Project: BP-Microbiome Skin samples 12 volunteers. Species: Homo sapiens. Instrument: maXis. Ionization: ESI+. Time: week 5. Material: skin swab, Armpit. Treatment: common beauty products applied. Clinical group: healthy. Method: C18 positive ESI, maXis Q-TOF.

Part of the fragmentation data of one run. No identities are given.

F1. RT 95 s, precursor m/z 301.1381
1. 111.0797[27]
2. 133.0877[11]
3. 145.0117[34]
4. 169.2105[4]
5. 236.9338[16]
6. 283.1012[48]
7. 283.1749[77]
8. 283.2618[37]
9. 283.2986[32]
10. 301.1375[100]

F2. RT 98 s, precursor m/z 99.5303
1. 88.0233[100]

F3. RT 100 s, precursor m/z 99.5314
1. 78.9820[83]
2. 79.0191[100]
3. 80.0136[76]
4. 88.0252[24]

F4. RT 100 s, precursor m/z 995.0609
1. 76.0765[13]
2. 248.9109[11]
3. 259.9351[14]
4. 277.9141[11]
5. 451.9602[11]
6. 503.7075[11]
7. 545.9699[11]
8. 565.9760[14]
9. 586.6993[15]
10. 688.7286[14]
11. 847.6091[14]
12. 871.6445[11]
13. 922.0043[100]
14. 922.9988[39]

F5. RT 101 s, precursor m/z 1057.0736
1. 136.0777[72]
2. 320.9103[38]
3. 418.8326[56]
4. 475.0474[56]
5. 490.8700[47]
6. 597.9962[43]
7. 609.1260[38]
8. 610.6724[42]
9. 738.7754[40]
10. 797.6917[39]
11. 861.0250[47]
12. 922.0023[100]
13. 922.9954[82]
14. 943.9988[85]

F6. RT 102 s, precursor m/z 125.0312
1. 84.0809[91]
2. 84.9563[100]
3. 98.0636[17]
4. 106.9905[70]
5. 108.0438[74]

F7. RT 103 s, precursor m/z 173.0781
1. 114.0894[35]
2. 115.0363[20]
3. 115.9956[12]
4. 117.0901[23]
5. 125.9862[34]
6. 128.1081[36]
7. 131.9274[10]
8. 132.0987[21]
9. 144.0032[33]
10. 150.0092[12]
11. 171.0513[21]
12. 173.0777[100]

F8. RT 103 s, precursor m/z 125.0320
1. 84.9563[81]
2. 96.0386[87]
3. 108.0417[68]
4. 112.0370[85]
5. 125.0334[100]

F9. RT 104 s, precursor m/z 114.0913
1. 79.0562[12]
2. 114.0926[100]

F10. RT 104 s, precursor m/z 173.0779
1. 96.0698[24]
2. 97.0994[14]
3. 104.0095[14]
4. 109.1002[15]
5. 125.9885[17]
6. 127.1156[21]
7. 128.1081[41]
8. 132.0005[15]
9. 137.0915[20]
10. 139.1216[5]
11. 143.9960[7]
12. 145.0667[21]
13. 150.0189[15]
14. 173.0805[100]

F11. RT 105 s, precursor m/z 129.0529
1. 84.0791[54]
2. 110.0971[32]
3. 111.0838[64]
4. 119.0471[40]
5. 129.0512[100]

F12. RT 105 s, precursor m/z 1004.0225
1. 82.9437[12]
2. 84.0823[12]
3. 88.0456[12]
4. 88.1147[12]
5. 154.0953[9]
6. 557.7983[13]
7. 604.7864[9]
8. 674.8591[9]
9. 701.6846[10]
10. 749.1907[11]
11. 921.9658[11]
12. 943.9940[100]
13. 944.9977[21]
14. 945.1000[9]

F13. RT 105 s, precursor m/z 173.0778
1. 96.0951[14]
2. 127.0237[13]
3. 131.0680[15]
4. 131.1522[4]
5. 137.1311[18]
6. 139.1357[15]
7. 150.0092[16]
8. 153.9449[13]
9. 155.0988[14]
10. 173.0761[100]

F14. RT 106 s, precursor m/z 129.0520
1. 87.8890[44]
2. 112.0097[37]
3. 112.0749[35]
4. 116.0020[35]
5. 127.0102[38]
6. 129.0520[100]

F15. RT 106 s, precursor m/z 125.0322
1. 84.9563[37]
2. 92.0216[60]
3. 100.9887[40]
4. 102.9438[69]
5. 108.0386[88]
6. 120.9874[55]
7. 121.9427[18]
8. 125.0296[100]

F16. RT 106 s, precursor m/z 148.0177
1. 84.9581[100]
2. 113.0556[25]
3. 118.0212[54]
4. 130.0096[36]
5. 139.0794[45]

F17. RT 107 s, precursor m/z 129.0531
1. 81.1073[61]
2. 85.0663[82]
3. 87.0542[100]
4. 111.0859[55]
5. 112.0756[84]
6. 119.9532[71]
7. 122.0986[62]
8. 129.0539[79]

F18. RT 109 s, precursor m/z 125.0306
1. 84.9582[63]
2. 107.0687[75]
3. 108.0459[80]
4. 120.9788[100]
5. 125.0343[75]

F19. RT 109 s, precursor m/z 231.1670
1. 129.0888[34]
2. 138.0569[14]
3. 143.9937[17]
4. 157.1256[48]
5. 157.1730[14]
6. 175.1321[100]
7. 176.1456[17]
8. 176.9803[38]
9. 207.0139[29]
10. 213.0812[28]
11. 215.0998[26]
12. 226.0701[37]
13. 231.1691[41]

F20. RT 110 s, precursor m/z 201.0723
1. 133.0647[18]
2. 135.0256[39]
3. 143.0363[36]
4. 147.1307[22]
5. 155.9939[25]
6. 157.9740[31]
7. 159.1354[33]
8. 171.9678[38]
9. 176.9696[50]
10. 177.9574[20]
11. 177.9813[29]
12. 182.1425[33]
13. 194.0524[11]
14. 201.0714[100]

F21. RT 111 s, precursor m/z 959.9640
1. 209.0811[15]
2. 337.1239[15]
3. 413.0349[19]
4. 550.9180[16]
5. 698.4813[15]
6. 713.9860[19]
7. 718.3163[17]
8. 761.7737[21]
9. 860.8200[17]
10. 922.5632[17]
11. 941.6319[17]
12. 944.1284[17]
13. 957.9751[56]
14. 959.9583[100]

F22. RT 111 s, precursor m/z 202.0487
1. 80.9480[32]
2. 97.9927[37]
3. 156.1031[28]
4. 162.0095[36]
5. 174.9839[16]
6. 180.0158[21]
7. 181.0200[24]
8. 184.9757[30]
9. 197.0099[10]
10. 199.0716[44]
11. 202.0460[100]

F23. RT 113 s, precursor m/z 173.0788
1. 90.0226[82]
2. 91.0592[18]
3. 110.0095[59]
4. 111.0796[64]
5. 116.0663[25]
6. 137.0613[84]
7. 139.1122[48]
8. 148.9713[67]
9. 149.9118[46]
10. 149.9629[51]
11. 157.1455[56]
12. 173.0795[100]

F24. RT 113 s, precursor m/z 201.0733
1. 126.0755[64]
2. 131.9754[20]
3. 144.0056[44]
4. 146.9041[13]
5. 162.0399[47]
6. 178.9585[34]
7. 178.9957[51]
8. 179.0276[29]
9. 180.0158[28]
10. 184.1358[45]
11. 201.0723[100]

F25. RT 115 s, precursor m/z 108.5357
1. 87.0079[42]
2. 88.0214[37]
3. 98.5123[100]

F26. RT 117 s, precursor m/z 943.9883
1. 375.1231[10]
2. 376.8847[15]
3. 458.7812[10]
4. 507.0949[10]
5. 581.7790[9]
6. 601.6913[9]
7. 634.7047[12]
8. 654.6968[10]
9. 657.9714[14]
10. 674.5961[9]
11. 735.8766[10]
12. 833.1906[9]
13. 851.2358[9]
14. 943.9955[100]

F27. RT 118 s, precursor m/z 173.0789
1. 97.1151[16]
2. 117.0557[12]
3. 119.0839[10]
4. 122.1161[5]
5. 125.9863[10]
6. 133.9237[8]
7. 139.1099[15]
8. 149.9581[8]
9. 150.0165[16]
10. 155.1087[17]
11. 156.1006[17]
12. 157.1181[15]
13. 167.9509[20]
14. 173.0784[100]

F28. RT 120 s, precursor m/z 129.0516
1. 82.0625[15]
2. 97.0269[14]
3. 99.0226[89]
4. 102.0913[100]
5. 111.0796[75]

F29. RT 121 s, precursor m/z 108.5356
1. 91.0308[46]
2. 97.5838[10]
3. 98.5099[100]

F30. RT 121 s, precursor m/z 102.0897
1. 79.0170[68]
2. 88.0235[100]
3. 88.0885[29]
4. 90.0170[55]
5. 97.0289[54]

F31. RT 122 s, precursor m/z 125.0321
1. 79.9744[82]
2. 84.0827[100]
3. 107.0831[96]

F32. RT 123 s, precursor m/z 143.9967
1. 84.9590[93]
2. 92.0236[33]
3. 104.0055[68]
4. 116.1135[63]
5. 120.0230[97]
6. 122.0196[43]
7. 125.0976[60]
8. 125.9886[100]
9. 130.1049[67]
10. 143.9938[75]

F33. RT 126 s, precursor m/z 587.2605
1. 140.0683[33]
2. 183.0401[53]
3. 185.0218[44]
4. 201.0537[43]
5. 268.0951[44]
6. 271.0934[74]
7. 297.1425[54]
8. 313.1161[100]
9. 314.1201[32]
10. 329.1092[36]
11. 418.8326[35]
12. 442.0793[39]
13. 454.1647[32]
14. 587.2642[74]

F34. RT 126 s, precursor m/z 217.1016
1. 74.9450[33]
2. 127.0753[34]
3. 144.0764[32]
4. 155.0990[29]
5. 176.0296[28]
6. 183.1005[56]
7. 183.1339[35]
8. 184.1063[33]
9. 195.9373[32]
10. 201.1076[28]
11. 201.1358[28]
12. 204.0274[31]
13. 215.0154[31]
14. 217.1051[100]

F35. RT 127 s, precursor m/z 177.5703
1. 117.0945[27]
2. 119.0493[56]
3. 124.0083[32]
4. 137.0544[31]
5. 142.0148[39]
6. 145.0070[24]
7. 148.0533[32]
8. 150.0190[32]
9. 152.0614[36]
10. 157.0609[26]
11. 158.9575[19]
12. 160.0268[25]
13. 166.0603[67]
14. 175.0660[100]

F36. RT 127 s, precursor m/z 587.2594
1. 183.0462[43]
2. 201.0541[39]
3. 207.9876[25]
4. 257.1495[28]
5. 258.0738[34]
6. 286.1038[31]
7. 297.1438[39]
8. 313.1080[47]
9. 313.1421[45]
10. 373.0969[31]
11. 450.1866[51]
12. 503.2151[29]
13. 522.1338[29]
14. 587.2601[100]

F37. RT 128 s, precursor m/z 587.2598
1. 140.0706[52]
2. 183.0470[70]
3. 202.0559[58]
4. 258.0667[100]
5. 297.1348[67]
6. 298.1396[56]
7. 303.9617[57]
8. 307.0052[59]
9. 313.1273[61]
10. 339.1420[59]
11. 415.1671[58]
12. 432.6672[55]
13. 524.1798[55]
14. 561.7023[65]

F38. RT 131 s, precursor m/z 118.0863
1. 99.9605[8]
2. 118.0871[100]

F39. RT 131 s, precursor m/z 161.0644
1. 78.9467[7]
2. 97.9691[6]
3. 117.0686[10]
4. 126.0411[14]
5. 138.9693[2]
6. 139.0514[10]
7. 139.9859[12]
8. 144.0725[7]
9. 161.0647[100]

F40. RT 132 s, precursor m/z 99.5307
1. 80.5426[81]
2. 90.5252[100]

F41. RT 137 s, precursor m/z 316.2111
1. 91.0555[22]
2. 102.0893[50]
3. 104.0947[23]
4. 123.1164[52]
5. 124.1168[22]
6. 136.0810[23]
7. 169.0864[24]
8. 189.0508[30]
9. 201.0259[25]
10. 227.0966[26]
11. 247.1389[23]
12. 268.0677[33]
13. 297.2444[30]
14. 316.2126[100]

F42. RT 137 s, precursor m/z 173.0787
1. 93.0639[47]
2. 109.0650[30]
3. 113.0620[40]
4. 114.0938[94]
5. 130.0823[25]
6. 132.0029[31]
7. 138.0546[25]
8. 150.0096[32]
9. 155.1089[39]
10. 159.9842[37]
11. 162.0071[40]
12. 173.0772[100]

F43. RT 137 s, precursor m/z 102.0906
1. 81.0662[33]
2. 88.0216[100]
3. 89.0258[49]
4. 97.0270[56]
5. 102.0928[52]

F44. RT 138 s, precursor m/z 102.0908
1. 91.0308[25]
2. 102.0925[100]

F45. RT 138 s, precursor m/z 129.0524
1. 86.0593[14]
2. 97.0250[44]
3. 102.0905[47]
4. 110.0346[49]
5. 110.0617[49]
6. 111.9067[44]
7. 112.0729[49]
8. 129.0507[100]

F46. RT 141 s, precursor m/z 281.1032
1. 87.0450[84]
2. 101.0627[83]
3. 126.1113[60]
4. 133.0899[67]
5. 149.0224[81]
6. 153.1395[73]
7. 159.0928[71]
8. 169.0554[100]
9. 203.0716[81]
10. 207.0597[71]
11. 221.1565[70]
12. 245.1335[84]
13. 263.0950[90]
14. 265.1367[67]

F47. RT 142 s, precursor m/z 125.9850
1. 84.9600[100]
2. 98.9989[41]
3. 101.9419[40]
4. 108.0439[38]
5. 125.9863[48]

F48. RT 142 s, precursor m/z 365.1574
1. 113.1339[16]
2. 117.0923[18]
3. 168.0746[15]
4. 173.1534[21]
5. 190.0689[25]
6. 223.9560[17]
7. 227.0965[17]
8. 245.7814[20]
9. 268.9700[21]
10. 306.0864[20]
11. 325.9582[15]
12. 347.1769[16]
13. 363.1556[17]
14. 365.1587[100]

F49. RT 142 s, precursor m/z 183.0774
1. 102.9439[27]
2. 113.9622[23]
3. 131.9800[32]
4. 132.9616[34]
5. 141.9550[100]
6. 155.0692[40]
7. 158.9750[32]
8. 159.9714[30]
9. 162.0045[28]
10. 162.0703[38]
11. 165.0984[37]
12. 166.0218[30]
13. 177.9813[25]
14. 183.0775[79]

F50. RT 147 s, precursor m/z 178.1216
1. 92.0560[54]
2. 118.0860[43]
3. 119.0467[38]
4. 149.0564[29]
5. 150.0117[45]
6. 158.9574[33]
7. 163.0994[44]
8. 178.1243[100]

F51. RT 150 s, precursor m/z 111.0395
1. 79.0156[40]
2. 87.0024[91]
3. 88.0215[100]
4. 97.0250[61]
5. 99.0103[100]

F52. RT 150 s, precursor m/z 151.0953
1. 109.0754[62]
2. 129.0211[96]
3. 132.0029[100]

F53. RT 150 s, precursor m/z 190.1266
1. 101.0307[44]
2. 125.9841[39]
3. 127.1112[35]
4. 130.0868[100]
5. 144.0057[36]
6. 148.0146[39]
7. 150.9726[38]
8. 157.0883[43]
9. 166.0602[54]
10. 167.9767[44]
11. 169.0089[56]
12. 173.0775[37]
13. 175.1129[45]
14. 188.1444[53]

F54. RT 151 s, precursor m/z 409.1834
1. 115.1152[11]
2. 118.0882[11]
3. 130.0890[11]
4. 147.1259[12]
5. 175.0340[14]
6. 191.1832[12]
7. 208.0621[12]
8. 217.1924[11]
9. 236.0197[12]
10. 245.0682[12]
11. 261.0515[11]
12. 348.0033[13]
13. 393.1333[11]
14. 409.1826[100]

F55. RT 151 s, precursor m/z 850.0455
1. 215.9724[31]
2. 237.9660[35]
3. 254.9625[27]
4. 297.9302[27]
5. 317.9330[25]
6. 409.9744[26]
7. 563.9847[29]
8. 655.9699[28]
9. 656.9927[28]
10. 727.9333[26]
11. 807.9959[100]
12. 809.0140[67]
13. 809.0650[25]
14. 850.0488[50]

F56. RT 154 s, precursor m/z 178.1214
1. 118.1076[41]
2. 119.0500[74]
3. 119.9707[66]
4. 131.0931[35]
5. 132.0051[69]
6. 147.9783[16]
7. 151.0189[62]
8. 151.0971[53]
9. 160.0747[52]
10. 178.1248[100]

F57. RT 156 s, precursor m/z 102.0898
1. 79.0180[47]
2. 79.0685[4]
3. 88.0208[100]
4. 91.0270[27]
5. 102.0894[30]

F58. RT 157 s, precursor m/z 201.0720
1. 113.9599[58]
2. 115.9827[81]
3. 135.0093[57]
4. 141.0533[84]
5. 142.0608[76]
6. 147.0848[100]
7. 155.1087[58]
8. 174.9707[15]
9. 177.9759[87]
10. 180.0238[60]
11. 183.1095[49]
12. 185.0189[97]

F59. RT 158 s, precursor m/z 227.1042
1. 117.9348[16]
2. 129.0503[11]
3. 145.1002[18]
4. 149.0514[19]
5. 161.0621[23]
6. 169.0837[12]
7. 173.1219[13]
8. 183.0735[25]
9. 184.9703[15]
10. 205.0863[17]
11. 207.0424[11]
12. 227.1059[100]

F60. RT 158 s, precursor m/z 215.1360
1. 88.9339[23]
2. 107.0049[40]
3. 137.0964[43]
4. 139.9999[26]
5. 154.1232[100]
6. 165.0319[18]
7. 172.1334[42]
8. 179.9998[22]
9. 187.1247[30]
10. 197.1184[41]
11. 197.1467[35]
12. 199.1306[23]

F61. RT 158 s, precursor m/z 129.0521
1. 83.0868[66]
2. 96.0386[92]
3. 98.0242[67]
4. 102.0924[85]
5. 106.0324[100]
6. 112.0728[26]
7. 129.0545[68]

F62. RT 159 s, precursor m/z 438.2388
1. 192.9767[19]
2. 195.0589[13]
3. 200.0855[15]
4. 260.8652[17]
5. 270.0795[20]
6. 273.7706[17]
7. 295.1335[19]
8. 304.1244[21]
9. 326.0012[18]
10. 349.0832[16]
11. 365.0389[16]
12. 368.3698[17]
13. 387.7755[20]
14. 438.2354[100]

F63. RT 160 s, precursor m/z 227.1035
1. 97.1210[28]
2. 112.1170[30]
3. 115.0406[35]
4. 143.9961[12]
5. 145.9372[28]
6. 155.9740[45]
7. 159.9716[50]
8. 163.0892[31]
9. 167.0813[16]
10. 167.9586[41]
11. 209.1176[38]
12. 225.1296[29]
13. 227.1050[100]

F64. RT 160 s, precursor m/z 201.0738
1. 85.0590[66]
2. 86.0961[64]
3. 115.0086[64]
4. 123.0803[64]
5. 128.9488[53]
6. 137.9751[59]
7. 141.9377[60]
8. 144.0104[56]
9. 155.0989[53]
10. 174.9682[51]
11. 176.9855[100]
12. 177.9707[60]
13. 201.0702[64]

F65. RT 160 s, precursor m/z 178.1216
1. 78.0010[51]
2. 91.0668[58]
3. 119.0517[62]
4. 138.0966[60]
5. 148.9763[53]
6. 151.0947[45]
7. 163.0791[46]
8. 175.0839[34]
9. 178.1213[100]

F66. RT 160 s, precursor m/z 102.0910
1. 79.0173[37]
2. 84.9636[38]
3. 88.0234[36]
4. 97.0299[45]
5. 102.0947[100]

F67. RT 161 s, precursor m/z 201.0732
1. 91.0517[28]
2. 101.9599[26]
3. 118.0817[38]
4. 121.9690[38]
5. 127.0864[31]
6. 128.9488[40]
7. 144.1010[27]
8. 147.1042[32]
9. 158.0414[29]
10. 158.9599[41]
11. 161.0937[35]
12. 180.0194[42]
13. 182.1612[37]
14. 201.0753[100]

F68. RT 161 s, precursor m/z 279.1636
1. 101.0626[54]
2. 120.0767[100]
3. 123.0780[68]
4. 139.0513[52]
5. 139.1123[48]
6. 149.0256[97]
7. 150.0263[48]
8. 157.0284[47]
9. 175.9688[46]
10. 191.0760[45]
11. 219.0242[39]
12. 221.1476[40]
13. 266.0762[62]
14. 277.1159[46]

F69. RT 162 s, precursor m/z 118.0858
1. 110.0762[14]
2. 118.0864[100]

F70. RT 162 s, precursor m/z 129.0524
1. 112.0728[36]
2. 120.0208[40]
3. 129.0529[100]

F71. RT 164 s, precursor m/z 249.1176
1. 82.9419[9]
2. 112.0708[10]
3. 161.0685[13]
4. 169.0115[9]
5. 193.0651[8]
6. 203.1793[9]
7. 205.0947[18]
8. 207.0521[9]
9. 207.0741[9]
10. 209.0382[8]
11. 227.0995[24]
12. 231.0529[8]
13. 233.0700[13]
14. 249.1178[100]

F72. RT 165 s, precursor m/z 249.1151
1. 115.0747[14]
2. 131.0840[14]
3. 159.0778[13]
4. 161.0647[13]
5. 167.0710[13]
6. 169.0114[13]
7. 187.0682[14]
8. 188.0871[13]
9. 189.0945[14]
10. 191.1062[13]
11. 218.0898[13]
12. 227.0995[17]
13. 231.1050[20]
14. 249.1122[100]

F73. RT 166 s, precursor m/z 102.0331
1. 88.0214[100]

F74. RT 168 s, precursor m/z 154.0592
1. 83.0469[27]
2. 85.8989[21]
3. 109.1003[22]
4. 121.0422[26]
5. 127.0379[100]
6. 127.0753[33]
7. 129.1702[10]
8. 135.9465[17]
9. 140.9849[15]
10. 149.0370[25]
11. 154.0597[73]

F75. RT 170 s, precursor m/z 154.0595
1. 90.9929[55]
2. 94.0580[46]
3. 95.0845[46]
4. 107.0461[40]
5. 109.1002[31]
6. 116.0449[27]
7. 121.0422[10]
8. 127.0363[90]
9. 132.9547[45]
10. 135.0741[40]
11. 137.0590[41]
12. 137.0846[31]
13. 148.0242[42]
14. 154.0591[100]

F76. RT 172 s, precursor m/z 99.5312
1. 98.5130[100]

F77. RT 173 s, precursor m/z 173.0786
1. 90.9038[17]
2. 115.0769[23]
3. 116.0578[20]
4. 132.0028[19]
5. 132.0988[9]
6. 157.1182[26]
7. 173.0789[100]

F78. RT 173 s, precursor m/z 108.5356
1. 89.5067[30]
2. 98.5124[100]

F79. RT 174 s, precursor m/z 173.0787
1. 85.0645[21]
2. 97.9967[21]
3. 115.9507[13]
4. 139.1123[17]
5. 143.9967[26]
6. 150.0124[21]
7. 155.1063[17]
8. 156.1106[19]
9. 170.0934[19]
10. 173.0780[100]

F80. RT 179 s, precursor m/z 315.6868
1. 89.0602[100]
2. 133.0854[82]
3. 166.0896[70]
4. 177.1137[63]
5. 186.1184[45]
6. 210.1134[64]
7. 232.1323[38]
8. 251.0794[43]
9. 255.1274[39]
10. 271.1291[41]
11. 278.1028[38]
12. 279.2443[40]
13. 297.1822[40]
14. 307.1796[77]

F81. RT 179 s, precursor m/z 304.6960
1. 80.0544[48]
2. 89.0608[44]
3. 90.0572[35]
4. 133.0850[100]
5. 142.0964[37]
6. 162.0220[83]
7. 168.1080[40]
8. 177.1151[37]
9. 199.1333[38]
10. 200.1248[42]
11. 208.1337[37]
12. 287.1760[39]
13. 289.2515[36]
14. 296.1875[63]

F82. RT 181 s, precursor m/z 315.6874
1. 89.0579[100]
2. 122.0656[40]
3. 131.0748[40]
4. 144.0748[42]
5. 181.0434[39]
6. 188.1079[37]
7. 218.0984[34]
8. 227.1083[36]
9. 261.1541[36]
10. 265.1689[39]
11. 284.1153[37]
12. 285.1583[44]
13. 296.6824[36]
14. 307.1722[74]

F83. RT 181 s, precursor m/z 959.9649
1. 216.0979[59]
2. 341.9186[49]
3. 407.9642[50]
4. 477.3982[42]
5. 533.1561[39]
6. 548.2106[35]
7. 677.9817[43]
8. 679.1261[45]
9. 717.2299[34]
10. 789.7161[49]
11. 834.8893[42]
12. 923.8135[34]
13. 957.9700[54]
14. 959.9559[100]

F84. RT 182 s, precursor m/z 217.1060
1. 97.9908[24]
2. 101.0618[30]
3. 149.1001[36]
4. 155.0654[30]
5. 157.0808[35]
6. 157.1285[26]
7. 159.0828[26]
8. 176.9485[27]
9. 190.1045[24]
10. 199.1026[45]
11. 199.2064[26]
12. 201.1386[27]
13. 215.1582[21]
14. 217.1041[100]

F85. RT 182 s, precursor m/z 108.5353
1. 91.0574[50]
2. 98.5090[100]

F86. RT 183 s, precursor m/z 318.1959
1. 88.0494[24]
2. 89.0595[59]
3. 102.0674[20]
4. 124.0819[20]
5. 129.0549[18]
6. 133.0844[84]
7. 155.0964[33]
8. 164.1008[23]
9. 177.1095[100]
10. 199.1292[38]
11. 200.1274[20]
12. 221.1391[38]
13. 283.1479[17]
14. 302.2173[17]

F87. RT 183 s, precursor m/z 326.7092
1. 89.0605[91]
2. 102.0704[45]
3. 124.0802[37]
4. 130.0845[36]
5. 133.0871[100]
6. 151.0912[36]
7. 164.1038[35]
8. 177.1139[38]
9. 177.1416[37]
10. 178.1166[41]
11. 199.1250[62]
12. 221.1401[89]
13. 239.1481[34]
14. 309.2336[40]

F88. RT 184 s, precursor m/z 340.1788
1. 89.0577[12]
2. 132.0737[11]
3. 132.9799[11]
4. 166.0884[27]
5. 175.0787[10]
6. 177.1205[10]
7. 213.1045[11]
8. 237.0898[15]
9. 239.0897[16]
10. 255.1688[13]
11. 268.1620[10]
12. 308.1766[12]
13. 329.6833[12]
14. 340.1765[100]

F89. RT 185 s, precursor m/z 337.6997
1. 89.0571[100]
2. 124.9486[30]
3. 133.0865[84]
4. 139.1146[31]
5. 164.0579[27]
6. 166.0878[27]
7. 186.1266[27]
8. 188.1024[47]
9. 210.1160[42]
10. 219.1007[30]
11. 286.1764[29]
12. 318.7025[29]
13. 329.1839[29]
14. 329.6842[63]

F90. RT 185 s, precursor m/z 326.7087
1. 88.8927[31]
2. 89.0583[79]
3. 97.0994[30]
4. 124.0813[41]
5. 133.0885[100]
6. 138.0639[33]
7. 149.1340[31]
8. 152.0712[30]
9. 199.1222[31]
10. 206.9996[29]
11. 259.0831[29]
12. 281.1244[29]
13. 284.8899[31]
14. 285.2860[49]

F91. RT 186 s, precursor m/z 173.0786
1. 111.1153[17]
2. 112.8846[11]
3. 126.0890[16]
4. 127.0798[19]
5. 132.0006[22]
6. 133.9306[15]
7. 141.0321[13]
8. 150.0199[19]
9. 155.1163[8]
10. 156.1107[17]
11. 173.0804[100]
